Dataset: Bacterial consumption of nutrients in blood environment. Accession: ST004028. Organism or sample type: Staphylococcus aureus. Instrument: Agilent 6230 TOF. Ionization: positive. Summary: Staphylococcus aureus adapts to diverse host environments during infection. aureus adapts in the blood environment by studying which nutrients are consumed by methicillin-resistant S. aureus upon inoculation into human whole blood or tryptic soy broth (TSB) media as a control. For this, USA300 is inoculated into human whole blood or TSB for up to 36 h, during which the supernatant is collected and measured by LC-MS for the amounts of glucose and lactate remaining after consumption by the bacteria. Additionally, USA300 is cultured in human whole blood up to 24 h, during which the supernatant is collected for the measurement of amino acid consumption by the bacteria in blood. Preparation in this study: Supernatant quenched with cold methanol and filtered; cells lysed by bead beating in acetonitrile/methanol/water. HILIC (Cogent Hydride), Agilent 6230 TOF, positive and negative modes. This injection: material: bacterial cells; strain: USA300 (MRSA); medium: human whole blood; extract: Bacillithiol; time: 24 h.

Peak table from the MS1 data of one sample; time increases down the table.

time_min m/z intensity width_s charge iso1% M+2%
1.24 144.130 3.0e4 5 - - -
1.24 409.315 2.5e4 4 - - -
1.24 189.204 2.3e4 7 - - -
1.24 87.088 2.3e4 17 - - -
1.24 91.075 1.8e4 31 - - -
1.26 210.116 4.7e4 8 - - -
1.26 312.234 4.6e4 5 - - -
1.26 456.109 4.6e4 7 - - -
1.26 440.136 4.3e4 6 - - -
1.26 813.684 4.0e4 11 1 52 -
1.26 224.188 2.9e4 7 - - -
1.26 197.114 2.3e4 8 - - -
1.26 410.196 1.9e4 5 - - -
1.26 340.230 1.9e4 5 - - -
1.26 815.694 1.8e4 7 - - -
1.26 151.113 1.3e4 8 - - -
1.27 199.135 4.3e4 5 - - -
1.27 175.113 4.1e4 6 - - -
1.27 250.052 4.0e4 7 - - -
1.27 218.148 3.3e4 10 - - -
1.27 201.128 2.6e4 7 - - -
1.27 214.114 2.5e4 5 - - -
1.27 336.321 1.7e4 14 - - -
1.29 177.149 5.1e4 41 - - -
1.29 157.127 4.6e4 15 - - -
1.29 482.279 3.6e4 25 - - -
1.29 267.153 2.5e4 11 - - -
1.29 227.169 2.4e4 8 - - -
1.29 165.139 2.1e4 7 - - -
1.29 164.138 2.1e4 12 - - -
1.29 309.153 1.8e4 5 - - -
1.29 325.247 1.8e4 4 - - -
1.29 230.153 1.7e4 4 - - -
1.31 85.083 5.4e4 52 - - -
1.31 329.196 4.7e4 9 - - -
1.31 128.108 4.1e4 32 - - -
1.31 172.128 3.4e4 8 - - -
1.31 99.081 3.3e4 10 - - -
1.31 204.099 3.1e4 5 - - -
1.31 70.066 3.1e4 53 - - -
1.31 71.050 2.9e4 52 - - -
1.31 279.215 2.9e4 9 - - -
1.31 150.127 2.5e4 41 - - -
1.31 289.225 2.1e4 5 - - -
1.31 539.367 1.9e4 8 - - -
1.31 458.384 1.6e4 14 - - -
1.31 365.253 1.5e4 7 - - -
1.31 176.057 1.4e4 4 - - -
1.32 538.370 5.0e4 8 - - -
1.32 401.200 4.9e4 10 - - -
1.32 152.144 3.2e4 12 - - -
1.32 90.060 3.2e4 24 - - -
1.32 467.173 2.6e4 15 - - -
1.32 483.157 2.1e4 8 - - -
1.32 53.003 2.0e4 53 - - -
1.32 76.045 1.9e4 30 - - -
1.32 177.054 1.6e4 13 - - -
1.32 485.266 1.5e4 22 - - -
1.32 445.196 1.4e4 13 - - -
1.32 600.457 1.3e4 4 - - -
1.32 182.122 1.3e4 4 - - -
1.32 430.243 1.2e4 7 - - -
1.32 402.197 1.2e4 8 - - -
1.34 599.441 2.7e4 7 - - -
1.34 306.100 2.6e4 13 - - -
1.34 679.457 1.7e4 6 - - -
1.34 645.568 1.6e4 9 - - -
1.34 411.193 1.6e4 12 - - -
1.34 616.465 1.5e4 13 - - -
1.34 622.423 1.3e4 5 - - -
1.34 657.488 1.0e4 4 - - -
1.36 558.426 3.9e4 15 1 32 -
1.36 564.382 3.8e4 14 - - -
1.36 258.083 2.9e4 9 - - -
1.36 580.352 1.3e4 6 - - -
1.36 435.212 1.1e4 12 - - -
1.36 637.399 1.1e4 5 - - -
1.37 81.988 4.5e4 26 - - -
1.37 155.050 3.8e4 27 - - -
1.37 123.014 1.1e4 9 - - -
1.39 113.039 4.2e4 5 - - -
1.39 286.158 2.0e4 12 - - -
1.39 202.115 1.6e4 15 - - -
1.39 268.220 1.3e4 11 - - -
1.39 126.095 1.1e4 4 - - -
1.41 669.183 4.2e4 7 1 53 42
1.41 879.643 2.4e4 10 1 65 -
1.41 191.121 1.6e4 8 - - -
1.41 540.337 1.3e4 21 - - -
1.42 216.133 2.1e4 14 - - -
1.44 666.689 5.1e4 9 1 46 -
1.44 195.157 3.6e4 11 - - -
1.44 144.118 2.3e4 11 - - -
1.44 216.196 2.3e4 24 - - -
1.44 513.501 1.8e4 17 - - -
1.44 694.721 1.6e4 8 - - -
1.44 515.423 1.5e4 9 - - -
1.44 538.540 1.4e4 9 - - -
1.44 226.173 1.4e4 8 - - -
1.44 159.152 1.3e4 11 - - -
